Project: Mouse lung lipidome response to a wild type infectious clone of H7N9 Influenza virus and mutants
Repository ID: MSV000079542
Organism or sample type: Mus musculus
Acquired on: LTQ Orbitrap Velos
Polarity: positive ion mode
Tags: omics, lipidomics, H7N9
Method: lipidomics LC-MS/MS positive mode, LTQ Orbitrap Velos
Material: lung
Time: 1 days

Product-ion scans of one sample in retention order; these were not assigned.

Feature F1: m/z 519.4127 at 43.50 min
244.106, 9%
281.088, 12%
415.139, 15%
420.416, 10%
443.292, 10%
456.285, 13%
459.428, 19%
461.298, 10%
473.341, 18%
474.391, 77%
500.790, 29%
501.539, 100%
502.469, 14%
503.287, 15%

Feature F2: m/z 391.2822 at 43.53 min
113.089, 28%
148.929, 85%
166.977, 19%
260.954, 25%
279.097, 100%
373.293, 5%

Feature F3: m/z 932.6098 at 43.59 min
286.989, 100%
287.992, 17%
304.999, 4%

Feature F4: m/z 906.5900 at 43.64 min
341.076, 60%
355.136, 74%
429.099, 100%
430.067, 22%
503.172, 20%
586.594, 20%
601.531, 35%
625.209, 19%
721.544, 24%
846.685, 27%
848.519, 33%
871.763, 19%
888.506, 38%
889.526, 44%

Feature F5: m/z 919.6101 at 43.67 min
219.142, 10%
362.159, 6%
564.249, 7%
579.465, 20%
624.384, 100%
659.622, 5%
787.659, 6%
799.618, 15%
844.608, 4%
901.612, 13%

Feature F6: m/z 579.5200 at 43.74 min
135.005, 8%
239.237, 39%
240.174, 48%
241.165, 15%
247.204, 16%
248.305, 19%
265.221, 69%
266.204, 100%
267.247, 36%
322.353, 16%
323.334, 11%
504.611, 9%
505.532, 15%
561.598, 10%

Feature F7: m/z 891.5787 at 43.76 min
219.170, 86%
564.529, 32%
578.722, 37%
628.631, 86%
631.765, 36%
706.682, 35%
793.572, 39%
799.536, 55%
828.630, 35%
831.595, 46%
843.507, 40%
846.744, 53%
859.698, 48%
873.644, 100%

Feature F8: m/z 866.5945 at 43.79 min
257.941, 100%
577.679, 14%
609.590, 63%
652.559, 41%
681.718, 59%
726.631, 34%
765.627, 32%
803.305, 35%
806.436, 13%
808.562, 29%
830.592, 12%
831.609, 17%
848.527, 39%
849.560, 12%

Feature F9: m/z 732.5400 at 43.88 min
183.996, 100%
184.982, 20%
185.960, 11%

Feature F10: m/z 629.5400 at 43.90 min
269.171, 5%
270.209, 5%
341.302, 47%
342.305, 100%
343.288, 59%
611.377, 5%

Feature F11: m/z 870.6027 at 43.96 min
577.588, 100%
584.384, 6%
626.643, 6%
652.533, 8%
653.717, 33%
685.777, 27%
783.626, 5%
792.175, 4%
810.566, 11%
812.789, 13%
852.629, 20%
853.830, 5%

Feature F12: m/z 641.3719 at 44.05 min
194.958, 100%
353.299, 7%
420.452, 7%
560.577, 10%
577.637, 18%
578.570, 35%
581.444, 10%
583.443, 9%
595.655, 12%
596.573, 10%
622.931, 21%
623.686, 34%
624.569, 20%
625.212, 8%

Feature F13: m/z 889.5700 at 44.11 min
343.347, 5%
627.589, 19%
628.685, 32%
629.602, 100%
704.698, 5%
813.453, 11%
831.676, 12%
871.502, 5%

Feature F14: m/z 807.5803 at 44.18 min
184.034, 100%
185.041, 14%
186.087, 15%
222.070, 12%
230.968, 26%
504.124, 13%
525.282, 43%
577.583, 60%
585.742, 12%
622.651, 25%
653.554, 22%
788.798, 13%
789.599, 52%
790.681, 27%

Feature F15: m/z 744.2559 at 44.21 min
160.898, 4%
164.892, 5%
184.072, 100%
185.077, 4%
281.262, 4%
296.680, 4%
299.062, 5%
307.114, 18%
308.119, 7%
341.019, 5%
355.069, 11%
359.024, 6%
577.486, 7%
593.486, 5%

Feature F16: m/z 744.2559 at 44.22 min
280.983, 8%
297.117, 6%
341.006, 5%
355.083, 22%
371.069, 22%
429.076, 100%
445.117, 42%
651.254, 5%
666.550, 6%
667.208, 26%
681.211, 29%
684.535, 8%
688.537, 6%
726.700, 6%

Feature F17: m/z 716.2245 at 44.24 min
184.028, 6%
280.997, 8%
297.032, 7%
341.063, 4%
355.073, 23%
371.137, 24%
429.055, 100%
445.091, 40%
519.157, 5%
651.103, 11%
666.086, 4%
667.103, 58%
681.166, 44%

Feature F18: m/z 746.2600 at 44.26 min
183.996, 31%
355.100, 20%
357.070, 16%
373.029, 18%
429.085, 35%
430.108, 47%
431.088, 100%
445.087, 19%
446.159, 15%
447.101, 35%
575.526, 55%
669.042, 60%
683.220, 55%
728.551, 20%

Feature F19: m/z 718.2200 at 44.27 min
184.060, 18%
355.067, 15%
357.054, 20%
371.195, 13%
373.117, 17%
429.110, 36%
430.104, 26%
431.129, 93%
445.155, 16%
446.177, 14%
447.113, 36%
653.183, 12%
669.138, 100%
683.176, 68%

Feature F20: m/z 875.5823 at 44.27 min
135.125, 6%
184.073, 11%
193.123, 7%
209.115, 13%
217.159, 15%
219.173, 100%
236.131, 6%
269.065, 9%
307.115, 26%
363.179, 19%
433.463, 6%
546.687, 6%
793.497, 25%
799.497, 8%

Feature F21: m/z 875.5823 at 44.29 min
219.086, 17%
346.225, 5%
362.262, 7%
564.315, 19%
579.376, 7%
624.381, 100%
686.475, 5%
742.463, 4%
743.476, 18%
783.534, 18%
787.608, 5%
799.491, 65%
828.517, 7%
830.525, 9%

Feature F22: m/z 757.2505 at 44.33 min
124.999, 4%
176.219, 5%
184.072, 100%
185.076, 23%
186.077, 12%
379.731, 5%
521.423, 4%
572.646, 5%
577.497, 6%

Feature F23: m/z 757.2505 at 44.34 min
184.012, 100%
185.048, 28%
185.975, 6%
539.338, 13%
565.404, 9%
573.487, 6%
574.582, 8%
645.809, 5%
697.571, 54%
698.523, 37%
712.502, 9%
721.740, 11%
738.693, 15%
739.663, 25%

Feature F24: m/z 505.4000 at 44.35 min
281.081, 9%
283.052, 17%
417.159, 12%
424.464, 10%
431.330, 10%
442.348, 23%
445.335, 19%
459.403, 31%
460.313, 50%
469.464, 12%
486.871, 11%
487.528, 100%
488.524, 37%
497.106, 15%

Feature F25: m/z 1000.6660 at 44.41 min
608.710, 18%
721.157, 22%
741.527, 18%
841.635, 22%
845.717, 31%
870.625, 28%
937.874, 21%
940.623, 27%
942.745, 18%
955.814, 17%
965.172, 21%
967.052, 18%
982.447, 100%
983.263, 19%

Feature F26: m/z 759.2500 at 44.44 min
184.047, 100%
185.095, 7%
281.018, 43%
282.147, 28%
341.055, 10%
415.082, 7%
429.204, 17%
430.175, 17%
503.180, 25%
504.169, 46%
699.587, 10%
713.771, 7%
741.004, 8%
741.747, 23%

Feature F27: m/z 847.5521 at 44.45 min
184.042, 24%
487.240, 17%
587.566, 23%
603.603, 24%
661.687, 40%
662.699, 70%
675.608, 78%
753.740, 23%
784.580, 27%
787.712, 19%
788.750, 19%
799.625, 29%
813.624, 16%
829.757, 100%

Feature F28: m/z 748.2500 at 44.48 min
184.070, 91%
357.174, 36%
359.208, 25%
373.177, 37%
430.077, 25%
431.052, 100%
432.089, 59%
433.137, 99%
447.196, 55%
449.180, 38%
671.244, 93%
685.249, 77%
729.752, 35%
730.580, 41%

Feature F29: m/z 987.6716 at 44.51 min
219.101, 11%
362.215, 10%
564.326, 16%
579.316, 9%
624.434, 100%
627.639, 7%
628.601, 13%
743.540, 15%
767.586, 10%
783.519, 54%
787.506, 11%
799.590, 56%
828.692, 11%
929.785, 6%

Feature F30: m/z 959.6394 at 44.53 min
507.498, 17%
600.766, 26%
630.130, 13%
653.585, 33%
654.778, 48%
672.528, 16%
694.464, 20%
699.810, 18%
701.677, 15%
717.404, 22%
777.663, 17%
871.990, 17%
901.311, 14%
941.802, 100%

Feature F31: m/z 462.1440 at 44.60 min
129.951, 6%
149.044, 30%
167.054, 10%
176.932, 7%
223.066, 7%
253.013, 5%
290.808, 7%
331.173, 6%
341.017, 13%
342.015, 49%
344.000, 8%
359.027, 30%
360.027, 100%
430.088, 7%

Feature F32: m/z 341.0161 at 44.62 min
95.112, 7%
109.132, 9%
137.151, 7%
263.211, 4%
295.289, 13%
322.328, 15%
323.343, 29%
324.996, 100%
326.105, 29%

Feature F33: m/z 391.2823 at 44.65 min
113.051, 33%
148.947, 97%
166.956, 22%
261.182, 14%
279.065, 100%
373.322, 7%

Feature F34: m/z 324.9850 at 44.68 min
123.100, 6%
149.157, 6%
179.049, 7%
227.179, 7%
265.126, 11%
267.315, 6%
269.199, 5%
278.135, 5%
279.220, 10%
280.212, 8%
289.268, 26%
297.177, 11%
306.309, 13%
307.183, 100%

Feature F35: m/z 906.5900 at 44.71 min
267.197, 11%
281.134, 12%
287.029, 15%
341.134, 26%
355.126, 40%
429.186, 100%
430.117, 10%
601.639, 21%
752.707, 10%
843.743, 13%
848.761, 32%
861.696, 11%
888.676, 48%
889.913, 15%

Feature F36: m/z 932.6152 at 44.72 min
286.989, 100%
287.992, 14%
304.999, 4%

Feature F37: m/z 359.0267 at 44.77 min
155.093, 13%
181.071, 16%
228.148, 12%
271.102, 13%
295.229, 46%
296.263, 45%
299.166, 25%
313.195, 55%
314.126, 100%
317.066, 54%
323.367, 16%
340.367, 20%
341.308, 91%
342.226, 39%

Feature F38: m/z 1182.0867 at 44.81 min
573.047, 26%
601.136, 59%
673.117, 25%
701.053, 85%
1163.619, 5%
1165.006, 100%

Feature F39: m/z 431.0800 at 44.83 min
98.984, 9%
149.044, 32%
150.043, 4%
151.041, 11%
167.054, 7%
225.042, 5%
326.983, 5%
341.016, 14%
342.017, 19%
343.014, 58%
359.027, 22%
360.027, 29%
361.024, 100%
431.085, 14%

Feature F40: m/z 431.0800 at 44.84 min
341.088, 26%
342.076, 44%
343.022, 100%
343.668, 8%

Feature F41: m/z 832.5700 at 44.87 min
184.028, 100%
184.992, 23%
186.055, 5%
355.083, 11%
647.559, 12%

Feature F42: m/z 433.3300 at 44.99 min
98.984, 100%
149.022, 23%
149.044, 23%
151.041, 24%
167.054, 6%
208.952, 8%
210.949, 10%
328.980, 9%
343.013, 19%
344.014, 12%
345.011, 37%
361.024, 27%
362.025, 20%
363.022, 68%

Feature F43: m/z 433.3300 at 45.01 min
127.046, 38%
141.037, 42%
148.940, 12%
275.034, 66%
289.088, 61%
293.175, 20%
307.138, 20%
320.879, 26%
322.990, 19%
342.989, 37%
344.012, 29%
344.945, 100%
345.933, 7%
415.298, 9%

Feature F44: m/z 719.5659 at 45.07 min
184.008, 100%
184.984, 19%
702.590, 25%

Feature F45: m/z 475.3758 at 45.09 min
85.092, 35%
99.100, 50%
113.021, 34%
141.057, 74%
155.055, 56%
169.089, 37%
289.041, 100%
303.129, 64%
307.102, 61%
317.147, 52%
321.149, 34%
335.195, 47%
419.199, 26%
457.365, 18%

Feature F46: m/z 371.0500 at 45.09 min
116.968, 15%
195.035, 100%
268.949, 8%
310.996, 9%
329.006, 11%
353.042, 4%
371.053, 6%

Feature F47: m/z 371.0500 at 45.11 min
129.004, 13%
147.039, 9%
194.988, 23%
241.158, 11%
259.114, 33%
268.941, 5%
294.940, 13%
310.992, 12%
325.273, 5%
328.990, 100%
353.115, 23%
355.025, 71%

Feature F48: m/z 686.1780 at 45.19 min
149.044, 13%
219.173, 10%
221.085, 7%
223.062, 32%
225.041, 36%
266.999, 10%
281.050, 38%
285.008, 92%
299.060, 56%
341.012, 15%
355.068, 100%
359.026, 20%
361.024, 11%
672.590, 6%

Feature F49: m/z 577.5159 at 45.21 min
121.095, 4%
135.058, 9%
137.104, 5%
149.058, 5%
151.159, 6%
165.125, 4%
237.119, 4%
239.139, 40%
247.193, 16%
265.209, 79%
321.204, 13%
503.485, 13%
559.546, 8%
577.520, 100%

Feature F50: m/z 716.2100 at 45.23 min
183.994, 64%
355.114, 70%
356.015, 25%
357.132, 69%
371.157, 100%
372.085, 79%
373.070, 89%
429.015, 41%
445.280, 19%
575.592, 24%
618.583, 18%
667.254, 26%
681.362, 19%
698.720, 29%

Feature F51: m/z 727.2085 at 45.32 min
119.085, 100%
120.088, 23%
129.054, 5%
146.981, 40%
184.072, 22%
521.453, 13%
522.451, 7%
543.437, 16%
544.439, 18%
607.562, 10%
667.422, 5%

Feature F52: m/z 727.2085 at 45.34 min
543.461, 13%
544.508, 5%
607.632, 6%
629.568, 20%
667.443, 58%
668.449, 34%
681.512, 52%
682.492, 100%
708.745, 4%
709.692, 6%

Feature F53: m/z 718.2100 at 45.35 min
184.061, 100%
355.137, 20%
357.189, 45%
358.106, 31%
371.185, 36%
372.151, 42%
373.086, 71%
374.168, 30%
375.111, 45%
619.502, 20%
669.229, 19%
683.239, 20%
699.951, 26%
700.673, 33%

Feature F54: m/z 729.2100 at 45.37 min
184.040, 100%
184.941, 14%
587.703, 5%
588.711, 6%
630.514, 7%
631.610, 15%
668.848, 8%
669.538, 25%
670.650, 11%
682.777, 7%
683.569, 34%
684.556, 17%
710.716, 5%
711.616, 12%

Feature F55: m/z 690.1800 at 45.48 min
184.008, 67%
355.085, 21%
356.021, 19%
357.114, 57%
358.035, 24%
359.012, 31%
371.088, 30%
372.068, 37%
373.081, 100%
374.067, 48%
375.056, 59%
549.575, 8%
671.678, 10%
672.706, 19%

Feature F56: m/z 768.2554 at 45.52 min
184.052, 35%
405.281, 11%
551.537, 74%
626.542, 12%
627.536, 68%
643.617, 12%
669.547, 13%
670.581, 27%
705.367, 13%
708.441, 13%
709.495, 100%
725.628, 24%
750.065, 14%
750.682, 37%

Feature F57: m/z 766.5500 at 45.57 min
184.072, 100%
625.510, 10%
766.550, 7%

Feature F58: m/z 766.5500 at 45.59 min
184.083, 11%
403.405, 8%
549.639, 9%
581.545, 6%
597.659, 26%
623.660, 7%
624.904, 9%
625.598, 100%
643.773, 6%
703.650, 15%
707.548, 9%
721.669, 8%
748.603, 29%
749.627, 16%

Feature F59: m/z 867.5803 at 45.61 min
565.832, 28%
604.733, 73%
607.483, 39%
653.711, 35%
682.636, 100%
727.514, 34%
779.741, 31%
782.584, 30%
804.255, 38%
809.601, 39%
819.601, 31%
849.826, 63%
850.712, 29%
867.590, 87%

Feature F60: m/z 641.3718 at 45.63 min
195.049, 100%
341.312, 7%
456.462, 6%
543.513, 6%
547.223, 6%
577.618, 8%
578.634, 14%
581.388, 12%
583.467, 13%
585.280, 7%
596.640, 12%
597.452, 6%
623.482, 49%
624.209, 6%

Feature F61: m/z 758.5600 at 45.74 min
183.965, 100%
184.952, 27%
185.991, 10%
281.080, 11%
429.017, 8%
503.188, 12%

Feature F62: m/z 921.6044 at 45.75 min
219.173, 26%
311.235, 5%
338.246, 7%
467.263, 82%
485.274, 10%
685.429, 10%
703.439, 25%
921.605, 100%

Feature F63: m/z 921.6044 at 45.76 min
338.274, 6%
467.233, 100%
685.449, 20%
703.451, 16%
903.604, 9%

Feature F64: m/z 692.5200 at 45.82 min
184.072, 100%

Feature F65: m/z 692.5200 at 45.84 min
184.025, 100%
674.622, 4%

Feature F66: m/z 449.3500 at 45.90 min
141.023, 72%
142.095, 65%
143.102, 16%
149.076, 7%
288.997, 38%
290.100, 100%
291.203, 88%
307.270, 8%
308.266, 35%
309.217, 38%
391.319, 9%
404.235, 7%
431.297, 49%
433.216, 21%

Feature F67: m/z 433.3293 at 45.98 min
85.090, 33%
127.036, 54%
141.066, 73%
148.952, 24%
210.886, 4%
261.104, 4%
275.016, 100%
289.105, 91%
293.119, 26%
307.218, 28%
320.875, 42%
322.863, 35%
415.293, 13%
416.248, 6%

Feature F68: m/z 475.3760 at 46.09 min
99.081, 32%
113.071, 26%
141.025, 57%
148.916, 15%
155.052, 36%
169.009, 40%
289.032, 100%
303.071, 70%
307.160, 36%
317.147, 57%
321.126, 21%
335.221, 20%
419.152, 17%
457.285, 22%

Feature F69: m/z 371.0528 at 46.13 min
128.980, 8%
147.007, 7%
194.968, 15%
241.052, 10%
259.136, 22%
294.910, 8%
311.004, 6%
328.971, 61%
353.082, 13%
355.048, 100%

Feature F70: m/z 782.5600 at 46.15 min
183.972, 100%
184.988, 25%
186.061, 8%
565.601, 6%
723.542, 14%
782.567, 7%

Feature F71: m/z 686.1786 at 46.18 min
223.062, 48%
225.042, 15%
281.050, 34%
285.008, 23%
297.081, 5%
299.060, 46%
341.016, 8%
355.068, 100%
359.027, 11%
429.086, 13%

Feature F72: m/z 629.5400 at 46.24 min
163.108, 6%
269.273, 7%
271.210, 8%
289.275, 6%
341.333, 61%
342.335, 100%
343.319, 65%
345.298, 33%
372.144, 7%
373.115, 10%
374.108, 6%
555.659, 7%
566.536, 6%
611.551, 9%

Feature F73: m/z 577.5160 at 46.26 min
123.129, 5%
135.113, 8%
221.178, 9%
239.182, 38%
247.242, 15%
265.221, 77%
313.283, 9%
321.242, 19%
503.418, 16%
521.508, 6%
531.482, 6%
559.430, 31%
560.490, 11%
577.523, 100%

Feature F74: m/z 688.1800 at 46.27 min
223.062, 84%
224.062, 15%
225.055, 36%
281.049, 43%
283.047, 28%
287.007, 16%
299.060, 63%
300.060, 20%
301.057, 38%
355.068, 100%
356.069, 56%
357.065, 95%
361.023, 15%
431.085, 31%

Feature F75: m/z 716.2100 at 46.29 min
183.994, 22%
355.088, 45%
356.002, 40%
357.082, 55%
371.156, 48%
372.075, 36%
373.072, 57%
375.128, 13%
429.144, 30%
574.605, 33%
575.467, 100%
656.581, 11%
697.683, 14%
698.406, 17%

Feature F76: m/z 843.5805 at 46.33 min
184.077, 22%
581.257, 18%
583.563, 100%
584.388, 18%
603.444, 20%
651.584, 99%
658.653, 94%
758.562, 50%
783.616, 40%
784.779, 17%
807.625, 29%
825.768, 78%
826.731, 28%
827.598, 19%

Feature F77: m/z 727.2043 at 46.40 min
339.307, 7%
398.403, 11%
543.557, 14%
544.510, 10%
607.693, 14%
629.605, 58%
664.528, 7%
667.483, 100%
668.562, 58%
681.827, 11%
682.633, 29%
683.575, 6%
708.738, 11%
709.720, 12%

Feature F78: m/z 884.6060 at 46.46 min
258.176, 31%
618.631, 11%
624.828, 12%
627.634, 100%
699.601, 69%
783.670, 51%
797.608, 64%
799.525, 12%
802.671, 19%
824.486, 14%
828.353, 18%
850.757, 10%
866.554, 53%
867.612, 20%

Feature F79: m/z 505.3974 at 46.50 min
154.977, 11%
221.030, 20%
281.108, 16%
283.013, 13%
417.280, 13%
442.292, 13%
445.373, 13%
447.266, 20%
459.391, 11%
460.333, 58%
487.336, 100%
488.436, 27%
489.267, 10%
496.747, 12%

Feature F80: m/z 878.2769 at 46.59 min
266.951, 8%
281.019, 24%
340.954, 12%
355.049, 100%
371.125, 28%
429.060, 26%
445.102, 23%
503.130, 25%
519.220, 9%
577.164, 9%
815.125, 43%
819.520, 7%
860.509, 5%

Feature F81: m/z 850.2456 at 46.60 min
221.956, 9%
266.980, 5%
280.965, 15%
340.988, 8%
355.032, 70%
371.023, 21%
429.067, 17%
445.075, 20%
503.071, 23%
519.173, 7%
577.073, 12%
650.519, 6%
815.074, 100%

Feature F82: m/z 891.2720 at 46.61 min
526.508, 26%
606.252, 52%
607.211, 28%
627.554, 36%
705.641, 44%
803.716, 65%
804.699, 57%
809.731, 36%
830.646, 37%
832.066, 31%
858.604, 26%
859.523, 37%
872.658, 100%
873.600, 30%

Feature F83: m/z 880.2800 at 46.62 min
280.978, 32%
355.035, 100%
356.103, 59%
357.021, 96%
371.084, 32%
373.072, 25%
429.094, 21%
431.133, 23%
445.129, 30%
447.113, 21%
505.158, 27%
793.560, 28%
816.724, 33%
817.346, 70%

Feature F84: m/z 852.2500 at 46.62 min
281.012, 10%
355.108, 30%
356.052, 15%
357.029, 23%
371.206, 10%
431.112, 9%
445.145, 5%
447.146, 8%
503.163, 7%
504.291, 7%
505.136, 11%
579.228, 6%
793.511, 6%
817.136, 100%

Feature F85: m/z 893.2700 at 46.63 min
575.326, 35%
619.664, 53%
747.565, 30%
752.656, 44%
753.558, 72%
782.642, 39%
793.656, 31%
805.570, 42%
808.730, 100%
812.054, 32%
837.530, 89%
859.463, 31%
874.769, 45%
875.692, 37%

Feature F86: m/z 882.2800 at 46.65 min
282.967, 16%
355.143, 38%
356.147, 31%
357.059, 59%
358.081, 20%
359.124, 23%
373.079, 18%
447.129, 28%
449.201, 14%
505.194, 18%
794.799, 16%
795.656, 26%
819.062, 100%
864.530, 14%

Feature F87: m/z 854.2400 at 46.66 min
355.069, 19%
356.144, 16%
357.066, 34%
358.062, 11%
359.021, 11%
371.136, 9%
373.092, 12%
431.176, 9%
447.170, 8%
505.111, 10%
579.114, 7%
817.573, 9%
818.506, 23%
819.199, 100%

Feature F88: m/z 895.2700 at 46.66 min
474.449, 25%
613.831, 59%
635.767, 40%
647.704, 18%
651.757, 31%
687.521, 21%
830.820, 21%
835.599, 66%
836.621, 40%
838.714, 27%
847.630, 32%
859.992, 28%
876.562, 18%
877.720, 100%

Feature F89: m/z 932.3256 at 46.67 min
286.989, 100%
287.993, 16%
305.001, 6%
461.379, 4%
462.695, 4%
892.240, 5%
911.021, 4%

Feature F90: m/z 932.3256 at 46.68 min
286.922, 100%
287.910, 29%
348.253, 8%
349.184, 8%
497.022, 5%
627.573, 74%
870.308, 6%
871.943, 7%
872.707, 12%
874.107, 7%
896.706, 6%
897.595, 11%
902.547, 6%
914.721, 32%

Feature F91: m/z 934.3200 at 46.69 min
287.017, 57%
431.978, 20%
616.475, 19%
628.616, 20%
629.652, 100%
649.350, 16%
674.749, 60%
752.709, 15%
828.659, 20%
854.130, 20%
872.498, 18%
876.596, 28%
916.611, 49%
917.485, 20%
